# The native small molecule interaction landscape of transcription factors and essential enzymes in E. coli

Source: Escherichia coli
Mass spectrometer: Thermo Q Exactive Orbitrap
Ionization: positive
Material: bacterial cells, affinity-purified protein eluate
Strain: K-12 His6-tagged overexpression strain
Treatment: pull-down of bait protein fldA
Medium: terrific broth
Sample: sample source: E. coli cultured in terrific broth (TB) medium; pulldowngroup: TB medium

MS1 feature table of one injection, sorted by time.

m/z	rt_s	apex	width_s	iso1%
235.335	5	4.1e4	9	-
147.008	8	3.7e4	28	-
185.037	8	3.4e4	13	-
238.245	9	5.0e4	24	-
180.050	9	2.2e4	10	-
312.834	13	2.6e4	10	-
127.131	16	2.5e4	18	-
169.000	16	2.5e4	8	-
354.822	17	4.4e4	15	-
156.954	18	3.3e4	12	-
146.925	18	2.1e4	5	-
152.070	20	3.4e4	17	-
224.881	21	4.1e4	39	-
1391.372	22	3.5e4	12	-
118.259	22	2.5e4	19	-
359.144	23	5.2e4	28	-
120.123	23	3.9e4	32	-
365.192	25	3.6e4	8	-
430.947	26	3.5e4	9	-
180.101	27	3.6e4	14	-
234.076	29	3.1e4	13	-
184.888	30	6.1e4	26	-
117.986	30	3.5e4	27	-
403.980	31	4.4e4	12	-
235.139	32	5.6e4	36	-
340.881	32	4.3e4	36	-
184.919	32	3.5e4	15	-
246.076	34	2.6e4	12	-
300.012	36	5.1e4	19	-
162.906	36	3.3e4	15	-
283.056	38	4.1e4	12	-
165.131	38	2.5e4	14	-
204.246	40	3.8e4	19	-
147.008	41	2.3e4	10	-
158.047	43	2.9e4	9	-
181.100	43	2.8e4	12	-
443.973	44	3.9e4	15	-
184.919	44	3.2e4	6	-
363.183	45	3.4e4	8	-
456.121	45	3.0e4	13	-
222.962	45	2.7e4	10	-
136.911	45	2.6e4	10	-
162.021	45	2.6e4	5	-
375.138	47	3.5e4	14	-
246.077	47	2.9e4	13	-
403.980	48	4.1e4	8	-
309.168	49	5.2e4	27	-
367.148	49	4.5e4	15	-
165.136	80	6.1e4	9	-
184.919	81	7.1e4	18	-
164.920	84	6.7e4	22	-
499.018	85	5.5e4	14	-
200.104	86	5.8e4	12	-
108.081	87	4.9e4	15	-
811.959	89	4.8e4	9	-
238.080	90	6.9e4	19	-
117.986	90	6.2e4	28	-
165.136	90	4.2e4	29	-
493.972	91	7.3e4	25	-
112.073	91	4.9e4	11	-
118.259	92	5.5e4	30	-
302.004	94	6.0e4	18	-
317.219	95	5.5e4	46	-
261.883	95	4.2e4	11	-
204.251	96	7.2e4	44	-
258.216	96	6.1e4	24	-
950.736	97	3.9e4	10	-
1136.735	100	4.6e4	10	-
877.816	100	4.1e4	20	-
326.858	101	5.8e4	10	-
804.756	102	4.7e4	15	-
408.868	102	4.6e4	28	-
447.849	102	4.2e4	11	-
884.791	104	7.0e4	11	-
650.785	105	4.2e4	10	-
1052.756	105	2.9e4	10	-
1074.737	105	2.8e4	11	-
190.953	109	3.8e4	14	-
319.189	110	5.7e4	24	-
764.736	110	5.4e4	14	-
392.050	110	4.0e4	8	-
376.857	113	4.0e4	13	-
202.216	114	6.1e4	51	-
162.148	114	5.3e4	6	-
143.154	115	3.6e4	17	-
261.883	116	4.8e4	20	-
222.962	116	4.7e4	51	-
132.138	116	3.8e4	14	-
154.922	118	7.7e4	42	-
260.886	118	7.3e4	36	-
222.889	118	5.3e4	9	-
327.855	118	4.6e4	32	-
134.117	119	5.1e4	29	-
493.407	120	7.1e4	60	-
200.104	120	3.8e4	10	-
319.188	120	3.6e4	6	-
111.065	120	2.4e4	13	-
118.095	122	3.5e4	13	-
396.847	123	6.7e4	27	-
122.096	124	4.1e4	14	-
180.901	125	3.4e4	5	-
581.997	125	3.4e4	8	-
568.782	125	3.0e4	14	-
116.107	125	2.8e4	8	-
105.131	125	2.7e4	14	-
160.901	128	4.1e4	19	-
202.083	130	5.1e4	41	-
139.987	130	4.6e4	31	-
356.855	132	7.1e4	32	-
218.045	132	5.1e4	36	-
420.866	133	3.8e4	8	-
152.070	133	2.9e4	5	-
156.918	134	4.0e4	29	-
462.818	134	3.8e4	15	-
198.039	134	3.3e4	31	-
265.367	138	7.6e4	22	-
196.070	139	5.8e4	47	-
261.883	139	5.4e4	24	-
238.080	139	4.4e4	13	-
244.025	139	3.8e4	32	-
224.257	139	3.4e4	32	-
156.954	139	2.8e4	18	-
319.188	142	4.6e4	14	-
1391.370	142	4.3e4	26	-
118.259	142	3.9e4	23	-
200.980	143	5.8e4	71	-
219.085	143	3.9e4	46	-
258.216	145	3.6e4	6	-
204.246	146	4.4e4	15	-
183.042	146	4.0e4	17	-
247.071	146	2.6e4	8	-
146.153	147	4.6e4	27	-
242.029	150	7.0e4	58	-
332.868	152	3.6e4	10	-
531.148	156	5.9e4	17	-
314.902	159	3.4e4	12	-
261.073	160	7.4e4	67	-
322.171	160	5.8e4	53	-
201.069	160	4.3e4	55	-
238.080	160	3.7e4	9	-
217.084	163	6.1e4	37	-
295.168	163	5.7e4	14	-
263.069	163	3.6e4	10	-
298.017	164	7.5e4	97	-
195.066	164	3.4e4	31	-
344.019	165	5.0e4	21	-
176.057	166	5.7e4	46	-
603.953	166	5.2e4	42	-
877.817	166	4.2e4	27	-
414.033	168	3.1e4	9	-
309.168	169	5.6e4	13	-
200.104	169	3.0e4	6	-
204.247	170	3.8e4	10	-
233.043	172	5.1e4	23	-
180.101	172	4.2e4	15	-
403.980	172	3.9e4	13	-
234.076	172	3.1e4	14	-
204.251	173	5.9e4	44	-
443.973	173	5.0e4	32	-
294.170	174	5.7e4	29	-
235.335	175	7.5e4	40	-
258.023	175	4.7e4	17	-
273.035	175	4.2e4	17	-
152.070	175	4.1e4	19	-
117.959	177	6.9e4	90	-
338.009	177	5.5e4	33	-
139.987	177	3.6e4	23	-
198.039	178	3.5e4	14	-
1391.373	181	5.4e4	32	-
118.020	181	3.2e4	14	-
159.149	182	3.8e4	12	-
238.080	183	5.0e4	9	-
118.151	183	4.2e4	12	-
263.069	184	3.4e4	12	-
158.986	186	6.2e4	110	-
240.221	186	4.2e4	23	-
317.219	189	6.6e4	56	-
329.246	189	5.4e4	23	-
258.023	189	3.8e4	9	-
415.131	191	5.2e4	40	-
294.170	191	4.2e4	13	-
220.894	192	3.6e4	10	-
134.117	192	3.5e4	26	-
235.139	193	7.4e4	6	-
137.115	193	7.4e4	70	-
309.168	193	5.6e4	10	-
200.980	197	3.8e4	9	-
399.160	198	6.1e4	38	-
279.264	198	3.8e4	14	-
202.216	200	4.6e4	64	-
575.111	202	7.1e4	50	-
180.101	202	5.6e4	5	-
402.295	202	5.3e4	15	-
292.180	202	4.8e4	26	-
152.070	202	4.0e4	8	-
224.257	204	5.5e4	46	-
194.117	204	4.1e4	23	-
234.076	205	4.3e4	12	-
553.129	209	6.6e4	56	-
139.987	209	5.2e4	31	-
